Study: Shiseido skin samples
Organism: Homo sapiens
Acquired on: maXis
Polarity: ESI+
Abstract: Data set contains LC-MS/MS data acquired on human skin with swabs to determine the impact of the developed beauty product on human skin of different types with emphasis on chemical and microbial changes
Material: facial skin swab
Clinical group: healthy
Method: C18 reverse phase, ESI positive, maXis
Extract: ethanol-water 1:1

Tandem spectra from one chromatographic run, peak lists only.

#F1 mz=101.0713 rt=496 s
* 101.0688(100)

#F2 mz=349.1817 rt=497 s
* 79.0498(17)
* 101.0624(19)
* 127.0465(19)
* 163.1147(12)
* 300.8892(13)
* 331.2106(14)
* 331.3024(16)
* 349.1866(100)

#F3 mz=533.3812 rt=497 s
* 197.1356(18)
* 235.8172(5)
* 239.2394(30)
* 302.8260(21)
* 321.0681(23)
* 360.8224(12)
* 397.0259(18)
* 470.7847(19)
* 471.7613(29)
* 482.7491(14)
* 525.9240(12)
* 530.3788(22)
* 533.3807(100)

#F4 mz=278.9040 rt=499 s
* 151.1427(24)
* 228.0182(14)
* 262.8528(24)
* 278.9052(100)

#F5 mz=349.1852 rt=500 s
* 168.8584(3)
* 194.0084(18)
* 279.9054(13)
* 290.8512(21)
* 330.8373(10)
* 349.1822(100)

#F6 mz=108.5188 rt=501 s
* 99.5127(66)
* 108.5192(100)

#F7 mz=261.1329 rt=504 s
* 120.9864(5)
* 184.8740(6)
* 220.9307(5)
* 261.1302(100)

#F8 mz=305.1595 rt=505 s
* 218.8776(6)
* 263.8912(6)
* 271.9153(5)
* 305.1571(100)

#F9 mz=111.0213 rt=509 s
* 110.0711(100)
* 110.0888(37)
* 111.0559(40)
* 111.0926(78)

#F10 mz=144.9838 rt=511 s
* 103.9555(21)
* 121.9674(100)

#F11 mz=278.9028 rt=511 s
* 87.0475(26)
* 125.9992(5)
* 178.9267(19)
* 218.0133(5)
* 218.1089(16)
* 218.9344(22)
* 277.2372(29)
* 278.9026(100)

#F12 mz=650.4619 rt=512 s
* 81.0308(79)
* 99.0819(83)
* 100.0788(36)
* 115.0813(29)
* 117.0895(45)
* 157.1228(100)
* 158.1987(32)
* 175.1358(40)
* 195.1446(33)
* 206.1340(32)
* 215.1550(26)
* 233.1800(45)
* 235.1568(56)
* 247.2422(29)
* 251.1895(36)
* 252.1633(36)
* 255.1557(49)
* 292.2244(50)
* 293.7013(50)
* 353.1846(26)
* 429.2884(63)
* 429.3260(25)
* 469.3070(40)
* 509.3237(29)
* 527.3729(33)
* 585.3915(51)
* 648.4178(28)
* 648.5170(34)

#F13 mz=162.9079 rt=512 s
* 147.0904(100)

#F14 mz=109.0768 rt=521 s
* 109.0771(100)
* 109.1069(69)

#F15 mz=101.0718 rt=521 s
* 101.0714(100)
* 101.1160(19)

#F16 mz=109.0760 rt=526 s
* 109.0782(100)

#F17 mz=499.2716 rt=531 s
* 139.0562(34)
* 162.9108(30)
* 175.0676(23)
* 226.9557(44)
* 260.8655(7)
* 264.9624(25)
* 284.8235(27)
* 300.8736(10)
* 301.2254(11)
* 316.8476(13)
* 356.8760(34)
* 391.0172(44)
* 391.2011(7)
* 391.2782(10)
* 436.8571(19)
* 437.8691(17)
* 452.7582(25)
* 482.7424(25)
* 499.2717(100)

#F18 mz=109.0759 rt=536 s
* 108.0569(12)
* 108.0782(15)
* 108.5153(2)
* 109.0769(100)

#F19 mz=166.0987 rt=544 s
* 124.0873(14)
* 166.1002(100)

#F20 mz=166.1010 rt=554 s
* 106.9119(27)
* 107.0684(20)
* 124.0875(100)
* 125.0825(27)
* 166.0976(88)

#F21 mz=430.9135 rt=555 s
* 226.0052(66)
* 226.9493(100)
* 240.9138(50)
* 294.9451(20)
* 300.8824(48)
* 301.8836(33)
* 322.8731(28)
* 392.9663(27)
* 402.3658(9)
* 414.8754(24)
* 429.2469(52)
* 429.2902(27)
* 429.3040(28)

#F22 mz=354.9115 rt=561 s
* 80.9460(23)
* 176.9704(26)
* 216.9491(23)
* 217.0996(15)
* 218.9272(32)
* 222.9070(65)
* 240.9200(100)
* 280.9013(5)
* 287.0027(24)
* 301.8624(22)
* 308.9199(26)
* 320.8472(25)
* 338.8698(12)
* 353.2788(25)

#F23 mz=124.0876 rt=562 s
* 123.0918(13)
* 123.9643(1)
* 124.0339(1)
* 124.0873(100)

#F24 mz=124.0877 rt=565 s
* 123.0502(1)
* 123.0919(13)
* 123.9622(1)
* 124.0353(3)
* 124.0872(100)
* 124.1574(1)

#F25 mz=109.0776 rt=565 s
* 108.0580(22)
* 109.0752(100)

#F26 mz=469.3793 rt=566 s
* 137.9588(4)
* 168.9874(20)
* 216.9286(5)
* 227.9555(14)
* 240.9139(17)
* 244.8367(4)
* 287.2291(24)
* 402.3078(11)
* 404.9344(9)
* 407.3262(17)
* 452.3479(18)
* 467.3991(11)
* 469.3846(100)

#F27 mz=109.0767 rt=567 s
* 109.0766(100)

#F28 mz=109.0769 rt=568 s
* 103.6091(12)
* 109.0730(100)

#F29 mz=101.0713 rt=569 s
* 101.0711(100)

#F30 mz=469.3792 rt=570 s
* 98.9161(21)
* 133.8433(5)
* 226.9692(15)
* 283.0311(18)
* 286.9904(9)
* 287.1806(40)
* 298.9045(14)
* 322.8394(15)
* 346.1109(19)
* 354.9282(21)
* 358.2301(15)
* 359.4112(5)
* 389.9740(5)
* 400.9949(18)
* 403.2240(21)
* 418.9929(16)
* 420.8184(26)
* 422.8761(23)
* 423.7816(29)
* 426.8408(19)
* 467.8645(8)
* 469.3783(100)

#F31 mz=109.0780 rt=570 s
* 82.2768(5)
* 109.0778(100)

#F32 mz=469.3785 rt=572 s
* 199.0016(6)
* 200.9426(9)
* 287.1733(19)
* 296.0034(3)
* 400.9605(11)
* 422.7890(17)
* 423.3361(9)
* 423.7859(11)
* 424.7719(8)
* 430.4679(3)
* 467.3697(14)
* 469.3740(100)

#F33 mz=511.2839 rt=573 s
* 88.0572(6)
* 108.9369(6)
* 142.9394(100)
* 144.9319(32)
* 160.9494(24)
* 206.8728(14)
* 264.8741(20)
* 268.1311(6)
* 274.0935(22)
* 301.8780(17)
* 304.9890(7)
* 306.9001(32)
* 315.1205(23)
* 364.8143(22)
* 382.8488(20)
* 398.8659(35)
* 399.0275(10)
* 401.1793(5)
* 402.4602(8)
* 420.7932(17)
* 425.8788(11)
* 438.6611(6)
* 445.2413(26)
* 463.8302(15)
* 470.9988(24)
* 483.1691(18)
* 487.1500(26)
* 511.2863(18)

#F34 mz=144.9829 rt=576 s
* 103.9568(23)
* 104.9255(3)
* 121.9667(100)
* 122.1264(2)
* 131.9604(19)
* 144.9805(68)

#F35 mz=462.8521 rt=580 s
* 90.9767(22)
* 158.9628(100)
* 161.9561(7)
* 169.0509(22)
* 189.0468(31)
* 224.1820(6)
* 226.9312(20)
* 226.9578(49)
* 261.8451(23)
* 294.9356(21)
* 322.8670(16)
* 421.2681(22)
* 436.2909(22)
* 442.9793(13)
* 447.2677(23)
* 460.3622(18)

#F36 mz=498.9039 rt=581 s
* 82.9431(7)
* 158.9644(19)
* 160.9150(5)
* 218.7948(5)
* 226.9532(100)
* 240.9121(22)
* 294.9441(22)
* 300.8848(18)
* 304.8497(15)
* 314.9832(11)
* 326.8739(4)
* 331.6975(5)
* 346.7560(7)
* 352.0377(14)
* 358.8146(21)
* 362.8568(9)
* 362.9268(57)
* 368.8621(12)
* 373.2376(14)
* 422.5146(5)
* 430.9105(13)
* 456.0205(11)
* 497.2363(20)

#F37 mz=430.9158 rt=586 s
* 124.0891(8)
* 158.9681(28)
* 226.9493(100)
* 227.9869(2)
* 228.9712(7)
* 262.0089(14)
* 294.9975(14)
* 295.0844(11)
* 300.8809(6)
* 322.8712(9)
* 361.2003(10)
* 362.9258(7)
* 368.8940(3)
* 386.8860(5)
* 427.0550(5)
* 429.2844(4)

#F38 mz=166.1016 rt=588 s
* 98.0963(11)
* 124.0819(8)
* 125.0838(16)
* 126.1610(7)
* 127.9169(3)
* 138.1041(17)
* 148.0862(27)
* 166.0984(100)

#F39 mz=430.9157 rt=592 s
* 158.9659(28)
* 226.9489(100)
* 256.8903(5)
* 282.8696(10)
* 300.8909(41)
* 332.0503(3)
* 333.0055(4)
* 333.1355(9)
* 343.9037(12)
* 344.9326(17)
* 348.3269(3)
* 362.9207(12)
* 362.9940(10)
* 368.8691(20)
* 369.8716(17)
* 429.2422(18)

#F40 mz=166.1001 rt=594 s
* 122.0714(31)
* 124.0846(100)
* 125.0801(44)
* 127.0455(6)
* 139.0958(24)
* 148.0806(19)

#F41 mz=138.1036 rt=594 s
* 122.0994(23)
* 138.1053(100)

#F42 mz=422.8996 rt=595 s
* 184.8832(10)
* 198.9619(11)
* 222.9064(12)
* 227.9584(8)
* 240.9162(100)
* 241.9138(11)
* 242.0496(5)
* 242.9196(14)
* 244.8951(10)
* 246.8806(9)
* 262.9137(12)
* 280.9110(21)
* 284.9134(11)
* 286.9219(12)
* 308.9030(53)
* 309.9067(11)
* 330.8875(6)
* 342.8514(16)
* 348.8959(9)
* 355.9270(11)
* 358.8499(9)
* 360.8507(24)
* 364.4325(5)
* 378.8561(11)
* 378.9147(7)
* 420.2370(4)

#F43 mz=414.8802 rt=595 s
* 180.1144(31)
* 202.9363(27)
* 218.8890(9)
* 223.9003(12)
* 278.9039(96)
* 282.8860(28)
* 300.8866(81)
* 301.9429(8)
* 304.8557(31)
* 338.8619(21)
* 340.8817(42)
* 344.9262(44)
* 368.8819(100)
* 369.8695(5)
* 370.8805(41)
* 374.1699(33)
* 386.8993(25)
* 399.2519(40)
* 413.2602(40)
* 413.3167(47)
* 413.3544(21)

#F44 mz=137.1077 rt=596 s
* 96.0785(47)
* 105.0085(8)
* 121.0766(38)
* 137.1051(100)

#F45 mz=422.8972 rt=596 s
* 216.9306(15)
* 216.9686(16)
* 218.9390(17)
* 222.9052(35)
* 223.9115(19)
* 226.9506(29)
* 240.9181(90)
* 241.9201(33)
* 257.0916(4)
* 262.9008(19)
* 308.8929(26)
* 308.9144(29)
* 309.9003(11)
* 320.8535(15)
* 338.8790(9)
* 342.8422(15)
* 348.8934(38)
* 349.8794(14)
* 354.9018(20)
* 360.8607(100)
* 361.8562(21)
* 376.9027(14)
* 377.8937(22)
* 378.8669(21)
* 421.2242(13)

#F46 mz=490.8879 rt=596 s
* 222.9064(100)
* 224.9031(13)
* 226.9540(34)
* 240.9206(36)
* 245.8888(24)
* 308.9040(58)
* 310.9049(14)
* 313.8903(16)
* 330.8902(13)
* 338.8670(23)
* 342.8411(22)
* 348.9020(42)
* 352.9171(18)
* 360.8402(28)
* 376.8923(27)
* 380.8168(22)
* 380.8695(13)
* 382.8292(15)
* 399.8640(12)
* 401.1965(7)
* 401.8929(21)
* 416.8506(11)
* 418.9087(16)
* 426.8391(18)
* 430.8465(18)
* 444.8773(13)
* 488.2792(18)
* 489.2981(7)

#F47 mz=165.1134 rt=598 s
* 84.9519(18)
* 84.9658(17)
* 88.9513(18)
* 92.9486(11)
* 100.9575(14)
* 102.9716(17)
* 116.9658(10)
* 118.9682(24)
* 124.0842(19)
* 127.9821(16)
* 128.9521(16)
* 128.9776(17)
* 129.9822(24)
* 130.9643(15)
* 134.9456(5)
* 136.9572(13)
* 143.9974(44)
* 145.9541(15)
* 147.9944(36)
* 148.0895(21)
* 148.9764(6)
* 150.9559(12)
* 162.0096(75)
* 165.1105(100)

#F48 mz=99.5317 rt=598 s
* 78.9977(3)
* 79.0185(20)
* 80.9942(2)
* 82.0149(3)
* 88.0230(100)
* 91.0265(8)
* 96.0122(3)
* 97.0107(8)
* 97.0291(53)
* 98.0056(3)

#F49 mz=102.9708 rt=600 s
* 79.0167(7)
* 79.9035(1)
* 80.0165(3)
* 83.9853(1)
* 84.9603(100)
* 85.0869(1)
* 85.1138(1)
* 88.0247(28)
* 89.9592(3)
* 90.0191(5)
* 97.0296(19)
* 99.0252(3)
* 100.0341(3)
* 102.9700(42)

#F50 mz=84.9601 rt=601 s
* 84.9585(100)
